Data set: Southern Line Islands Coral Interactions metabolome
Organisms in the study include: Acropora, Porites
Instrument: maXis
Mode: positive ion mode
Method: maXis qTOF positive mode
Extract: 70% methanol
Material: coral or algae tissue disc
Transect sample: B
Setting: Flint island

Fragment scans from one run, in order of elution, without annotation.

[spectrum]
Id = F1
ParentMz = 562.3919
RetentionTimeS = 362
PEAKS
104.109 = 81
123.078 = 69
132.098 = 77
159.117 = 98
177.142 = 67
215.088 = 67
253.154 = 75
263.128 = 81
270.144 = 83
280.258 = 73
289.133 = 65
295.229 = 65
316.118 = 71
320.265 = 77
330.142 = 71
360.776 = 81
371.700 = 83
388.207 = 63
408.854 = 77
435.199 = 75
451.158 = 77
459.985 = 75
474.227 = 89
495.694 = 67
505.236 = 100
515.311 = 85
560.384 = 69
560.884 = 90

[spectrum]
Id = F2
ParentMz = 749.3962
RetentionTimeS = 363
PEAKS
132.007 = 53
266.087 = 53
275.156 = 59
293.211 = 51
311.240 = 47
327.068 = 45
333.205 = 61
339.179 = 61
353.816 = 46
363.112 = 61
437.177 = 50
437.204 = 87
437.244 = 50
438.191 = 100
439.206 = 46
453.160 = 45
454.164 = 49
461.245 = 51
469.179 = 58
477.862 = 57
505.249 = 70
560.860 = 46
574.307 = 54
587.325 = 58
594.049 = 46
634.077 = 62
683.004 = 47
686.113 = 50

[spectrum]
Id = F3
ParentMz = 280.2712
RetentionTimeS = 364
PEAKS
91.051 = 29
94.066 = 31
100.016 = 39
106.062 = 32
109.105 = 34
110.973 = 29
115.962 = 36
116.984 = 26
122.098 = 25
149.021 = 49
149.133 = 27
150.029 = 31
152.109 = 26
159.130 = 28
162.093 = 26
171.104 = 27
178.924 = 36
184.070 = 32
185.138 = 32
194.081 = 27
195.085 = 35
212.002 = 39
214.924 = 26
215.953 = 29
224.128 = 100
225.132 = 28
227.789 = 30
251.008 = 31

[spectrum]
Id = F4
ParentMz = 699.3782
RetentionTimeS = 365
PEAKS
133.070 = 17
157.097 = 14
163.056 = 14
173.146 = 18
175.145 = 13
189.156 = 15
201.167 = 13
224.160 = 13
247.157 = 13
262.242 = 18
267.213 = 15
285.216 = 44
304.239 = 14
358.164 = 13
359.175 = 16
360.250 = 14
416.195 = 15
417.178 = 13
437.191 = 100
438.208 = 26
481.685 = 13
496.970 = 14
513.708 = 14
530.259 = 13
560.171 = 16
581.776 = 13
639.335 = 13
697.333 = 20

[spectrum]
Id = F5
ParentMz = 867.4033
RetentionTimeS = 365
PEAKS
132.988 = 6
230.208 = 7
234.150 = 7
251.115 = 6
293.143 = 7
308.891 = 7
363.222 = 6
437.200 = 7
450.312 = 5
450.984 = 7
453.164 = 100
453.311 = 7
453.755 = 6
454.165 = 37
455.171 = 18
456.168 = 7
467.545 = 6
495.060 = 8
498.089 = 12
534.273 = 9
538.781 = 9
558.778 = 7
606.199 = 6
764.036 = 7
789.647 = 7
803.150 = 6
824.915 = 7
829.971 = 7

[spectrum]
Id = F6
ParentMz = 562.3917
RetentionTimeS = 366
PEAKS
104.107 = 100
132.102 = 73
133.100 = 17
148.131 = 18
178.105 = 20
179.116 = 17
187.035 = 17
193.163 = 21
203.176 = 17
209.114 = 20
211.078 = 17
276.276 = 20
377.180 = 16
381.016 = 23
405.496 = 26
407.113 = 22
449.974 = 19
452.807 = 20
455.951 = 19
456.840 = 20
461.938 = 22
466.797 = 18
472.538 = 20
502.818 = 17
507.255 = 19
528.455 = 22
540.677 = 17
560.287 = 23

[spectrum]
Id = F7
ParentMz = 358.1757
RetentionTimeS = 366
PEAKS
97.028 = 34
102.030 = 27
112.991 = 28
123.074 = 27
147.027 = 27
182.036 = 28
182.112 = 29
191.042 = 34
196.110 = 30
201.007 = 35
219.055 = 28
227.030 = 30
228.058 = 75
229.053 = 31
237.056 = 76
249.179 = 31
255.223 = 30
261.059 = 28
264.964 = 36
275.965 = 28
277.139 = 100
286.135 = 33
293.068 = 56
294.070 = 28
298.146 = 30
301.137 = 44
313.921 = 28
328.167 = 30

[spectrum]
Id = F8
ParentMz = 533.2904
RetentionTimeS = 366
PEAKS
104.107 = 100
109.105 = 33
123.043 = 28
132.106 = 32
135.008 = 26
151.077 = 28
161.132 = 38
163.070 = 27
164.145 = 27
185.040 = 33
226.952 = 37
260.082 = 32
271.146 = 28
278.135 = 39
292.152 = 36
305.163 = 40
314.143 = 31
359.144 = 28
368.888 = 28
375.057 = 31
409.812 = 31
436.973 = 31
440.847 = 31
479.878 = 30
519.326 = 28
531.193 = 34
531.255 = 27
531.319 = 27

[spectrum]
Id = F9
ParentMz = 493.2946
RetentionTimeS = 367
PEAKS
69.007 = 46
95.086 = 47
97.027 = 86
105.068 = 79
107.085 = 46
119.088 = 53
120.094 = 52
145.048 = 54
145.102 = 50
153.048 = 41
161.132 = 100
173.136 = 47
186.946 = 46
189.167 = 49
213.174 = 46
249.110 = 45
270.998 = 41
287.996 = 41
293.133 = 61
300.681 = 49
303.899 = 43
311.152 = 50
314.083 = 42
337.268 = 46
337.893 = 46
361.884 = 43
373.186 = 41
431.226 = 44

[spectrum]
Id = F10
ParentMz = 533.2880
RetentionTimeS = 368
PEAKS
46.063 = 49
104.108 = 100
109.074 = 58
132.096 = 32
175.037 = 38
207.121 = 35
215.176 = 39
243.206 = 32
245.112 = 39
277.144 = 39
288.923 = 33
289.082 = 40
303.972 = 34
311.054 = 33
315.273 = 32
339.179 = 32
341.026 = 32
363.169 = 36
364.810 = 45
371.223 = 39
406.014 = 33
406.961 = 34
413.957 = 32
433.925 = 31
445.839 = 34
459.217 = 34
468.020 = 38
475.303 = 31

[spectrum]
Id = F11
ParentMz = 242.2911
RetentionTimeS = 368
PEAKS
91.086 = 21
114.957 = 24
121.961 = 24
130.066 = 31
130.973 = 23
139.006 = 28
143.954 = 24
146.072 = 27
158.105 = 16
160.075 = 19
171.101 = 100
171.907 = 29
172.113 = 26
172.927 = 14
174.958 = 24
178.964 = 29
184.189 = 19
185.108 = 29
201.091 = 27
213.073 = 24
222.074 = 19
224.000 = 22
226.081 = 26
226.123 = 23
236.986 = 9
242.288 = 17

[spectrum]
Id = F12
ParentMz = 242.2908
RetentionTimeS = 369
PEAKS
95.090 = 35
114.959 = 42
118.061 = 36
119.082 = 34
120.948 = 32
121.066 = 45
128.061 = 38
139.006 = 38
147.053 = 33
151.089 = 43
159.977 = 42
162.944 = 32
170.091 = 35
171.037 = 45
171.102 = 100
172.111 = 79
173.110 = 29
178.076 = 30
184.105 = 31
186.987 = 38
189.009 = 32
192.962 = 28
209.068 = 28
217.057 = 28
222.003 = 28
225.094 = 32
234.114 = 42
238.105 = 30

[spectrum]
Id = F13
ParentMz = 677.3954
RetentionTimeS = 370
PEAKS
95.085 = 10
113.096 = 10
115.080 = 12
122.102 = 10
127.040 = 10
135.117 = 10
145.047 = 25
149.128 = 15
163.062 = 14
163.148 = 31
164.153 = 10
173.128 = 10
175.148 = 18
177.168 = 17
215.177 = 13
233.227 = 15
243.210 = 35
244.212 = 16
261.223 = 100
261.272 = 10
262.223 = 20
335.270 = 10
353.268 = 29
362.211 = 10
378.026 = 10
379.151 = 10
582.931 = 10
659.372 = 13

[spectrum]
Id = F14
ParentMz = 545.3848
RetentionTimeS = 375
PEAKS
104.106 = 48
158.959 = 20
164.914 = 20
184.073 = 100
184.100 = 20
185.078 = 40
193.083 = 22
228.063 = 30
231.103 = 24
273.097 = 23
278.222 = 24
285.157 = 20
286.954 = 25
289.858 = 22
305.029 = 27
309.148 = 21
318.242 = 21
319.262 = 23
346.143 = 22
411.229 = 22
415.076 = 24
419.124 = 23
433.246 = 21
442.994 = 24
450.098 = 21
450.892 = 21
526.330 = 37
543.144 = 36

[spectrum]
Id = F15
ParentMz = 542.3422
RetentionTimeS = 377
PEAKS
97.060 = 19
104.107 = 100
115.076 = 15
117.096 = 21
125.995 = 18
133.087 = 17
146.981 = 21
163.081 = 15
166.074 = 19
184.073 = 84
185.076 = 26
191.067 = 19
203.176 = 19
211.131 = 17
258.103 = 17
260.047 = 15
264.123 = 16
278.142 = 17
295.117 = 18
295.147 = 16
301.144 = 17
404.496 = 30
435.220 = 19
445.742 = 16
452.859 = 21
481.239 = 22
521.589 = 17
539.364 = 15

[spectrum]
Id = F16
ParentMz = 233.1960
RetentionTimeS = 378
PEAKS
50.910 = 35
101.950 = 37
104.954 = 29
107.083 = 29
119.965 = 39
121.097 = 35
122.967 = 39
126.964 = 41
129.020 = 48
133.064 = 74
133.103 = 43
140.977 = 39
143.088 = 30
145.101 = 31
160.991 = 31
161.094 = 100
163.038 = 31
164.972 = 44
166.001 = 39
175.003 = 44
175.111 = 35
184.989 = 35
187.104 = 32
190.168 = 31
197.998 = 30
201.125 = 31
217.160 = 64
218.164 = 58

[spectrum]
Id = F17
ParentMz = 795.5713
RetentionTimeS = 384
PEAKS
197.103 = 73
371.098 = 82
375.227 = 82
377.223 = 62
391.028 = 58
405.020 = 67
410.312 = 62
411.317 = 87
419.177 = 69
437.099 = 78
440.125 = 69
453.151 = 67
455.128 = 69
518.325 = 58
521.093 = 91
534.306 = 100
536.281 = 71
540.262 = 64
561.275 = 89
574.899 = 71
592.043 = 69
601.012 = 64
647.180 = 84
658.036 = 60
673.271 = 73
684.217 = 64
757.149 = 89
792.476 = 76

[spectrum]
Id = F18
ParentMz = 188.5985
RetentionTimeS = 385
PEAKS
79.994 = 38
107.042 = 28
109.067 = 27
117.072 = 33
118.967 = 20
119.976 = 31
121.963 = 25
127.067 = 23
128.962 = 28
129.069 = 32
132.005 = 18
135.960 = 34
138.069 = 30
147.072 = 33
156.078 = 100
157.075 = 23
158.052 = 30
163.045 = 28
165.086 = 94
174.117 = 22
177.081 = 52
185.132 = 23

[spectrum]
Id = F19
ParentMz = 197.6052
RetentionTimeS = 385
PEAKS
92.111 = 17
98.946 = 16
129.064 = 24
133.098 = 25
134.050 = 12
136.046 = 14
136.074 = 14
138.070 = 16
139.062 = 15
143.052 = 11
145.025 = 18
147.074 = 26
156.079 = 100
156.963 = 12
159.077 = 15
161.066 = 14
165.084 = 71
168.077 = 12
168.816 = 12
168.989 = 11
174.978 = 12
177.084 = 41
181.012 = 14
187.001 = 12
187.092 = 13
191.011 = 17

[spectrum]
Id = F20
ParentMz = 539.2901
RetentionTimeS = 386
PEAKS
104.105 = 25
135.006 = 11
147.118 = 12
173.128 = 13
184.079 = 14
184.121 = 12
195.035 = 11
203.170 = 13
217.036 = 12
235.135 = 11
245.062 = 11
251.103 = 12
263.116 = 13
267.201 = 17
286.303 = 16
301.192 = 13
312.962 = 12
315.213 = 13
317.139 = 13
335.157 = 22
335.217 = 13
337.140 = 13
368.452 = 13
414.130 = 12
476.170 = 11
518.247 = 12
536.824 = 16
537.301 = 100

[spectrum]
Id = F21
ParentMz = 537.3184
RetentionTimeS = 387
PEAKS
104.106 = 50
118.091 = 29
121.103 = 34
131.083 = 34
133.105 = 36
135.087 = 30
168.067 = 36
173.123 = 29
177.134 = 32
191.050 = 31
191.111 = 36
219.141 = 29
236.125 = 29
242.280 = 29
246.154 = 29
258.198 = 29
258.285 = 34
271.195 = 39
279.175 = 34
284.847 = 29
289.136 = 33
384.065 = 34
387.807 = 30
389.258 = 34
404.015 = 36
423.155 = 30
451.014 = 34
535.288 = 100

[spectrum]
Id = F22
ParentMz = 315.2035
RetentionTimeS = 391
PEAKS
129.060 = 20
134.946 = 17
145.066 = 35
145.105 = 24
155.086 = 17
156.044 = 26
157.065 = 23
158.984 = 17
159.084 = 22
162.931 = 19
165.011 = 20
167.091 = 17
170.962 = 26
171.083 = 30
178.127 = 25
178.970 = 18
184.116 = 17
187.110 = 100
200.113 = 20
207.076 = 18
207.884 = 24
209.126 = 19
213.125 = 39
244.054 = 17
244.172 = 22
276.912 = 21
292.926 = 25
313.199 = 18

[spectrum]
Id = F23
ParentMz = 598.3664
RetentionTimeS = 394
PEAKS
182.997 = 27
184.089 = 47
207.998 = 27
209.016 = 27
213.151 = 31
235.126 = 32
246.945 = 27
293.154 = 29
294.143 = 37
295.055 = 34
301.151 = 31
303.161 = 34
321.121 = 28
327.227 = 28
332.187 = 100
333.195 = 31
335.175 = 29
335.219 = 28
368.106 = 35
372.222 = 30
414.261 = 28
463.235 = 27
484.153 = 27
509.262 = 35
517.111 = 31
595.297 = 29
595.384 = 31
596.278 = 28

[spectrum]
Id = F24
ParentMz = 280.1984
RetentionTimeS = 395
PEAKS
55.035 = 12
102.926 = 16
105.072 = 26
107.085 = 13
110.978 = 13
119.091 = 14
121.025 = 12
129.074 = 14
136.930 = 41
149.021 = 21
149.978 = 16
150.090 = 24
152.035 = 18
154.059 = 14
165.089 = 17
168.029 = 13
173.139 = 14
174.940 = 16
182.120 = 12
192.959 = 12
195.084 = 26
206.881 = 16
224.098 = 13
224.125 = 100
225.135 = 32
237.148 = 14
245.901 = 15
258.128 = 14

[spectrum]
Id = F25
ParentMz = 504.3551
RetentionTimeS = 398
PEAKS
88.922 = 8
104.106 = 49
146.982 = 9
157.053 = 12
177.081 = 9
190.979 = 10
204.102 = 8
217.051 = 9
221.084 = 9
221.114 = 10
222.988 = 10
236.144 = 11
263.121 = 10
310.163 = 9
322.656 = 10
325.174 = 8
335.199 = 9
394.273 = 8
404.311 = 9
405.232 = 8
421.674 = 10
445.270 = 100
446.271 = 62
446.835 = 11
447.267 = 23
484.411 = 11
486.402 = 8
487.218 = 8

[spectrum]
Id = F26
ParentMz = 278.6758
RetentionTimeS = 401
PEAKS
104.105 = 47
111.906 = 24
112.990 = 22
130.998 = 21
135.096 = 22
136.924 = 23
139.031 = 29
140.031 = 23
149.019 = 23
154.940 = 22
158.044 = 27
162.948 = 39
166.054 = 21
184.074 = 100
185.110 = 23
192.953 = 57
198.971 = 21
210.969 = 29
213.977 = 22
221.113 = 21
226.019 = 25
236.983 = 23
246.997 = 24
254.035 = 35
254.990 = 41
260.130 = 27
264.025 = 21
272.033 = 39

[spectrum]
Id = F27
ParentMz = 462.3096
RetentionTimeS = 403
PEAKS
104.107 = 25
121.060 = 24
137.133 = 28
150.071 = 23
168.076 = 35
176.991 = 25
179.102 = 23
181.165 = 25
189.036 = 24
207.101 = 23
226.149 = 27
233.040 = 26
251.235 = 26
255.181 = 29
287.208 = 24
291.190 = 25
293.160 = 25
333.220 = 25
340.346 = 25
383.312 = 27
393.724 = 33
417.248 = 25
419.248 = 100
420.175 = 24
420.246 = 28
448.536 = 31
459.308 = 51
460.356 = 45

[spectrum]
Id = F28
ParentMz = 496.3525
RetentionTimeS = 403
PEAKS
98.098 = 36
104.107 = 33
116.105 = 77
116.124 = 26
137.063 = 21
161.097 = 20
184.073 = 100
185.077 = 18
196.072 = 26
203.040 = 27
213.067 = 19
214.066 = 22
236.140 = 19
239.055 = 21
252.066 = 19
263.150 = 22
263.214 = 19
314.662 = 19
322.167 = 21
333.256 = 21
338.040 = 19
370.101 = 19
382.222 = 24
414.451 = 19
445.268 = 23
481.283 = 27
493.336 = 23
494.363 = 49

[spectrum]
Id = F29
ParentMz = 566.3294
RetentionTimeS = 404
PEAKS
100.083 = 16
104.106 = 100
105.072 = 16
105.111 = 14
180.954 = 13
184.070 = 12
225.109 = 12
236.985 = 13
286.035 = 18
286.300 = 15
293.172 = 28
309.192 = 14
317.131 = 13
404.667 = 13
423.219 = 24
445.287 = 12
453.220 = 13
461.227 = 15
461.279 = 18
465.392 = 14
485.186 = 23
500.157 = 14
513.816 = 14
520.147 = 18
534.300 = 17
545.957 = 14
563.258 = 16
563.377 = 24

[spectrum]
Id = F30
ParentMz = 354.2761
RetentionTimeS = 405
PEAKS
98.975 = 22
121.003 = 22
121.068 = 24
123.074 = 23
133.061 = 20
136.113 = 27
137.112 = 36
140.070 = 24
145.097 = 26
154.116 = 21
162.948 = 25
165.089 = 22
182.118 = 59
183.101 = 20
183.123 = 24
192.958 = 23
194.010 = 20
194.119 = 23
200.125 = 100
206.115 = 22
224.127 = 21
240.013 = 20
248.865 = 24
277.899 = 22
287.149 = 24
306.946 = 21
311.173 = 31
328.928 = 22

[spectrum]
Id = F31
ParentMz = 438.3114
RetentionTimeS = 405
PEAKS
121.102 = 5
155.008 = 11
181.111 = 6
184.072 = 10
194.005 = 5
215.935 = 5
216.149 = 4
219.141 = 4
226.145 = 6
243.137 = 4
256.310 = 5
266.284 = 100
267.288 = 18
284.295 = 29
285.297 = 6
343.927 = 4
362.206 = 4
364.271 = 6
369.236 = 4
376.253 = 4
401.163 = 4
416.191 = 4
419.194 = 6
420.289 = 8
424.019 = 5
434.908 = 6

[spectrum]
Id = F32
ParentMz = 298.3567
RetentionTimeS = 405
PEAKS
98.884 = 28
104.107 = 97
105.070 = 29
112.991 = 22
118.920 = 26
135.928 = 26
136.934 = 22
137.854 = 29
141.088 = 32
147.041 = 20
150.989 = 26
157.177 = 24
158.188 = 63
163.994 = 22
166.158 = 36
167.070 = 22
184.211 = 46
185.216 = 28
186.219 = 100
187.222 = 40
192.961 = 23
198.968 = 33
218.228 = 28
226.018 = 27
226.137 = 22
236.958 = 26
248.934 = 26
258.284 = 26

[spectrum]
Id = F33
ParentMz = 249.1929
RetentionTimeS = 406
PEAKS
118.921 = 30
120.080 = 27
125.053 = 31
135.054 = 100
135.970 = 27
153.016 = 39
177.914 = 25
187.033 = 9
191.141 = 34
197.234 = 12
202.125 = 25
211.113 = 19
220.067 = 36
247.104 = 22

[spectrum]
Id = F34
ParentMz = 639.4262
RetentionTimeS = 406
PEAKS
104.106 = 100
123.036 = 34
146.103 = 35
177.105 = 34
179.108 = 41
240.124 = 33
258.278 = 32
286.926 = 40
298.098 = 43
298.339 = 35
307.208 = 47
344.186 = 30
371.170 = 34
373.855 = 40
375.238 = 30
375.273 = 31
386.166 = 30
445.270 = 36
449.248 = 30
453.731 = 39
473.269 = 37
491.202 = 33
501.689 = 31
504.336 = 38
504.381 = 29
509.198 = 31
556.175 = 37
610.425 = 38

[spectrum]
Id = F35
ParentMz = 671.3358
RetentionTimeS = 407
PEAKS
104.107 = 36
105.109 = 27
123.078 = 26
137.062 = 26
173.015 = 27
250.122 = 26
250.167 = 25
265.001 = 24
279.018 = 23
279.946 = 24
283.019 = 100
322.659 = 23
329.086 = 26
357.064 = 44
360.197 = 38
389.305 = 26
390.308 = 47
405.263 = 26
423.228 = 24
429.289 = 24
434.309 = 23
445.264 = 58
461.791 = 37
504.352 = 34
505.357 = 44
518.817 = 28
534.755 = 32
671.330 = 65

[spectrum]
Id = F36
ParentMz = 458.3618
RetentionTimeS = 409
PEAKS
116.069 = 6
117.077 = 7
122.992 = 6
127.044 = 6
129.087 = 7
145.097 = 6
174.072 = 6
177.060 = 9
217.027 = 6
230.136 = 31
231.138 = 10
248.127 = 6
270.098 = 7
286.201 = 60
287.204 = 21
289.220 = 8
303.133 = 6
342.262 = 100
343.262 = 31
344.278 = 6
348.130 = 7
358.714 = 8
372.148 = 7
389.183 = 6
391.168 = 6
396.223 = 6
434.194 = 8
443.303 = 7

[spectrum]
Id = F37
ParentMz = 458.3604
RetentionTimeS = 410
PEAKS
112.987 = 18
119.097 = 21
133.082 = 16
133.105 = 16
137.973 = 16
153.053 = 16
165.087 = 16
168.121 = 20
174.081 = 23
202.136 = 18
206.134 = 15
211.105 = 15
221.007 = 14
230.137 = 46
231.143 = 29
236.952 = 18
248.787 = 20
261.158 = 18
272.189 = 18
286.199 = 54
287.205 = 21
309.686 = 19
332.043 = 17
342.261 = 100
343.271 = 42
345.173 = 15
347.239 = 16
399.304 = 15

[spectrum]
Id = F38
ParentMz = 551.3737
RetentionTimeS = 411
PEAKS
104.105 = 36
159.120 = 36
184.071 = 100
195.015 = 33
249.136 = 47
251.062 = 47
251.087 = 36
265.198 = 32
270.320 = 33
279.138 = 36
279.178 = 36
292.690 = 47
293.171 = 65
314.270 = 33
332.149 = 34
351.249 = 32
355.150 = 35
365.216 = 33
376.176 = 33
421.237 = 42
483.303 = 34
490.810 = 36
492.292 = 38
496.851 = 40
509.270 = 43
519.004 = 37
526.240 = 33
549.278 = 41

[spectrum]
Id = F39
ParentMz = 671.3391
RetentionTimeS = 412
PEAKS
155.183 = 21
184.070 = 21
203.050 = 20
265.007 = 62
275.202 = 21
278.148 = 22
280.160 = 21
283.015 = 100
311.201 = 24
340.155 = 28
370.825 = 23
375.262 = 20
387.105 = 22
389.310 = 20
390.299 = 23
394.336 = 22
400.136 = 22
411.298 = 23
415.882 = 26
438.343 = 24
445.258 = 23
447.167 = 22
491.258 = 53
492.245 = 28
509.272 = 41
547.660 = 23
620.474 = 23
653.287 = 23

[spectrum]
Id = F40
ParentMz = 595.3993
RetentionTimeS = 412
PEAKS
104.105 = 61
140.116 = 48
165.051 = 36
184.072 = 44
187.142 = 43
210.131 = 41
234.998 = 52
249.186 = 49
251.112 = 53
254.184 = 39
255.134 = 38
269.137 = 46
288.314 = 37
292.901 = 37
325.171 = 48
342.162 = 38
348.279 = 40
371.236 = 40
389.303 = 60
389.356 = 53
416.292 = 59
452.046 = 39
509.256 = 100
515.334 = 43
536.341 = 40
556.311 = 51
582.382 = 45
593.338 = 39

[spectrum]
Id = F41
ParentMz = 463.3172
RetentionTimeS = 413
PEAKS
108.086 = 71
149.097 = 79
167.072 = 80
168.090 = 86
181.058 = 89
186.087 = 98
251.132 = 80
252.145 = 75
256.092 = 84
281.061 = 86
287.116 = 70
292.301 = 91
293.309 = 86
310.309 = 71
331.225 = 70
337.170 = 80
338.828 = 70
362.980 = 82
365.133 = 71
365.171 = 80
396.272 = 79
401.180 = 71
415.108 = 89
419.175 = 100
442.198 = 75
457.466 = 77
461.199 = 75
461.287 = 87

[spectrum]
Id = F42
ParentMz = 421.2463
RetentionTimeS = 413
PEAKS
116.097 = 29
123.012 = 26
127.036 = 25
142.059 = 19
146.980 = 86
179.110 = 18
191.102 = 18
196.854 = 19
202.150 = 16
203.040 = 16
221.057 = 40
222.911 = 16
231.097 = 21
236.275 = 23
238.075 = 20
238.898 = 19
245.970 = 18
267.123 = 24
321.143 = 18
333.169 = 16
334.977 = 17
347.766 = 16
351.984 = 19
359.870 = 17
385.998 = 19
419.283 = 100
419.389 = 18
419.503 = 17

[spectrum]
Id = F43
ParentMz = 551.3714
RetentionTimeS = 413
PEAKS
97.066 = 26
104.106 = 28
124.998 = 29
173.026 = 40
184.074 = 100
204.982 = 27
215.091 = 36
215.179 = 31
232.096 = 27
237.108 = 26
249.111 = 42
278.132 = 27
287.136 = 26
288.933 = 27
293.146 = 27
293.172 = 60
294.170 = 38
351.365 = 27
369.149 = 27
378.294 = 73
380.116 = 34
381.810 = 37
390.221 = 27
423.200 = 31
431.181 = 30
548.325 = 38
548.420 = 27
549.400 = 38

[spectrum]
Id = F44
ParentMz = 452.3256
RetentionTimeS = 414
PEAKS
111.114 = 27
165.123 = 27
172.064 = 28
177.092 = 27
180.068 = 24
183.061 = 27
184.070 = 30
194.130 = 27
200.138 = 33
204.130 = 28
217.046 = 27
222.878 = 26
267.088 = 24
280.297 = 100
281.297 = 30
284.146 = 25
296.013 = 32
298.308 = 43
299.330 = 27
303.147 = 28
305.171 = 24
319.144 = 26
401.204 = 33
435.224 = 25
435.311 = 26
449.279 = 23
450.302 = 48
450.773 = 28

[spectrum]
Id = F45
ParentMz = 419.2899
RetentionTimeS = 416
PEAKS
103.028 = 67
142.019 = 100
149.034 = 69
160.113 = 85
167.064 = 70
171.063 = 81
174.049 = 70
180.103 = 69
194.132 = 76
212.066 = 81
239.080 = 78
257.067 = 69
261.068 = 83
264.867 = 72
271.218 = 89
293.129 = 74
295.195 = 78
312.931 = 69
333.172 = 69
333.238 = 74
342.294 = 100
348.152 = 85
357.227 = 91
365.019 = 70
372.237 = 74
377.350 = 74
389.262 = 69
412.797 = 83

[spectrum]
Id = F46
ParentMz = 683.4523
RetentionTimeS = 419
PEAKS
119.090 = 79
125.020 = 69
165.087 = 89
175.113 = 69
187.095 = 69
200.123 = 51
251.118 = 59
263.120 = 75
285.132 = 66
286.219 = 57
328.220 = 56
334.932 = 69
341.124 = 52
346.868 = 51
365.128 = 64
377.044 = 52
381.206 = 64
393.281 = 100
393.364 = 77
398.846 = 66
403.278 = 52
413.264 = 52
415.808 = 98
435.260 = 59
478.079 = 72
518.169 = 67
556.794 = 71
679.465 = 56

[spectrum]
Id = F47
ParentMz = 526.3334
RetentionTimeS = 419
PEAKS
98.981 = 23
106.051 = 24
109.100 = 25
153.092 = 25
154.967 = 26
155.013 = 21
156.021 = 29
186.065 = 23
235.132 = 23
236.136 = 23
285.340 = 25
286.299 = 25
293.168 = 23
296.879 = 24
325.191 = 33
325.902 = 31
332.032 = 23
341.223 = 26
341.308 = 100
342.308 = 22
354.295 = 24
354.347 = 28
381.272 = 28
394.331 = 30
396.334 = 25
421.134 = 22
440.862 = 25
465.232 = 22

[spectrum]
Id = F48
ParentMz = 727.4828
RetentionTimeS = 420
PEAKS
147.121 = 42
190.091 = 46
214.117 = 40
297.085 = 38
327.176 = 49
340.882 = 46
351.208 = 39
373.221 = 47
375.238 = 43
376.249 = 100
377.277 = 54
388.245 = 47
389.266 = 47
409.200 = 48
412.266 = 39
419.168 = 42
421.192 = 51
455.370 = 54
457.266 = 53
480.873 = 40
546.762 = 57
575.605 = 44
587.219 = 49
592.343 = 56
593.419 = 56
661.358 = 39
673.379 = 48
686.004 = 44

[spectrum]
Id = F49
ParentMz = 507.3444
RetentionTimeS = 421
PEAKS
104.106 = 60
105.115 = 61
121.062 = 59
141.050 = 64
152.072 = 59
184.070 = 57
200.101 = 66
216.984 = 53
232.069 = 51
243.113 = 51
247.207 = 54
251.138 = 52
260.121 = 58
279.152 = 55
299.340 = 55
317.990 = 53
327.256 = 55
336.910 = 52
337.170 = 57
350.652 = 52
401.235 = 51
405.228 = 52
421.242 = 53
445.274 = 88
447.332 = 53
469.787 = 58
505.339 = 100
505.369 = 55

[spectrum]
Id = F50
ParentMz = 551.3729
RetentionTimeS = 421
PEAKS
121.099 = 53
123.081 = 56
125.002 = 57
125.020 = 66
136.986 = 56
142.955 = 60
162.068 = 71
173.078 = 52
207.139 = 71
217.077 = 51
219.038 = 64
239.151 = 52
266.148 = 58
270.304 = 51
275.156 = 52
279.155 = 58
286.320 = 58
289.136 = 82
293.170 = 100
326.324 = 61
335.050 = 58
335.232 = 53
368.224 = 65
391.212 = 55
463.261 = 69
465.822 = 57
491.193 = 56
507.336 = 49

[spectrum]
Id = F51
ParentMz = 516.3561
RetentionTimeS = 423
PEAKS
77.057 = 16
104.105 = 29
118.091 = 16
125.936 = 23
128.890 = 22
133.066 = 17
194.082 = 21
201.986 = 17
209.079 = 18
215.026 = 21
229.170 = 20
234.144 = 28
249.100 = 18
264.223 = 20
264.258 = 18
275.092 = 20
303.191 = 19
304.333 = 18
353.127 = 16
384.255 = 17
387.243 = 21
418.215 = 18
436.844 = 24
457.268 = 100
458.272 = 34
459.284 = 33
473.264 = 17
497.148 = 18
